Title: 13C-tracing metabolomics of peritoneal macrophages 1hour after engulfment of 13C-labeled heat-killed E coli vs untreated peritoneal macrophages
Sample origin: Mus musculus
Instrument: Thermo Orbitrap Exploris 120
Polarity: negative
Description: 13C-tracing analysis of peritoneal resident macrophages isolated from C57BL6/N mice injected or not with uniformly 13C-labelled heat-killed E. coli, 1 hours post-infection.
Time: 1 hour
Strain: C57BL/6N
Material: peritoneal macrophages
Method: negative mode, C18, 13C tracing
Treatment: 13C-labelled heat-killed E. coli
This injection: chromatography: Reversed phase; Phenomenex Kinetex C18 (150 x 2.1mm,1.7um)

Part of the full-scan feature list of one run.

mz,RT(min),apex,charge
127.001,2.73,1.6e5,-
505.375,2.73,1.3e5,-
583.513,2.74,1.0e6,1
389.288,2.74,2.9e5,-
809.519,2.74,1.8e5,-
331.140,2.74,1.5e5,-
805.616,2.74,1.4e5,-
309.174,2.74,4.3e5,-
804.576,2.74,2.2e5,-
279.164,2.74,2.1e5,-
727.548,2.74,1.9e5,-
378.294,2.74,1.9e5,-
764.557,2.74,1.8e5,-
790.512,2.74,1.7e5,-
173.118,2.74,1.5e5,-
174.049,2.74,1.5e5,-
489.362,2.74,1.4e5,-
844.606,2.74,1.3e5,-
460.355,2.74,1.2e5,-
424.274,2.74,1.2e5,-
245.067,2.74,1.1e5,-
199.061,2.75,2.6e5,-
741.527,2.75,2.1e5,-
614.563,2.75,1.9e5,-
793.558,2.75,1.8e5,-
337.234,2.75,1.2e5,-
408.269,2.75,1.2e5,-
446.171,2.75,1.1e5,-
131.035,2.75,2.8e5,-
904.538,2.75,2.0e5,1
160.937,2.75,1.8e5,-
242.176,2.75,1.7e5,-
387.294,2.75,1.7e5,-
871.571,2.75,1.7e5,-
229.072,2.75,1.7e5,-
315.145,2.75,1.5e5,-
128.010,2.75,9.9e4,-
397.333,2.76,2.3e5,-
313.239,2.76,2.1e5,-
185.075,2.76,2.1e5,-
375.278,2.76,1.9e5,-
820.606,2.76,1.7e5,-
446.242,2.76,1.6e5,-
590.339,2.76,1.5e5,-
431.318,2.76,1.5e5,-
287.150,2.76,1.4e5,-
339.291,2.76,1.2e5,-
817.580,2.76,1.2e5,-
365.247,2.76,4.9e5,-
79.957,2.76,4.3e5,-
97.328,2.76,3.8e5,-
688.581,2.76,2.0e5,-
486.273,2.76,1.7e5,-
739.534,2.76,1.7e5,-
752.558,2.76,1.4e5,-
339.195,2.76,1.3e5,-
405.304,2.76,1.3e5,-
213.186,2.76,1.2e5,-
265.143,2.76,9.7e4,-
299.259,2.77,7.0e5,1
392.318,2.77,3.6e5,-
724.527,2.77,3.4e5,-
257.140,2.77,1.6e5,-
369.268,2.77,1.5e5,-
329.161,2.77,1.3e5,-
80.280,2.77,1.2e5,-
375.221,2.77,3.0e5,-
753.625,2.77,2.7e5,1
136.965,2.77,1.6e5,-
597.368,2.77,1.4e5,-
389.274,2.78,1.9e5,-
349.275,2.78,1.6e5,-
111.929,2.78,1.5e5,-
240.077,2.78,1.3e5,-
612.386,2.78,1.2e5,-
321.244,2.78,2.0e5,-
287.114,2.78,1.9e5,-
473.367,2.78,1.5e5,-
145.087,2.78,1.4e5,-
127.076,2.78,1.3e5,-
329.249,2.78,9.6e5,1
780.569,2.78,1.8e5,-
703.599,2.78,1.7e5,-
128.933,2.78,1.7e5,-
337.185,2.78,1.6e5,-
271.192,2.78,1.5e5,-
122.976,2.78,1.4e5,-
792.576,2.78,1.1e5,-
189.041,2.78,1.0e5,-
103.004,2.79,1.6e5,-
114.020,2.79,1.2e5,-
826.569,2.79,4.1e5,-
758.534,2.79,3.9e5,1
571.112,2.79,2.0e5,-
389.336,2.79,1.8e5,-
501.398,2.79,1.7e5,-
381.260,2.79,1.3e5,-
315.181,2.79,1.3e5,-
234.064,2.79,1.2e5,-
239.060,2.80,4.1e5,-
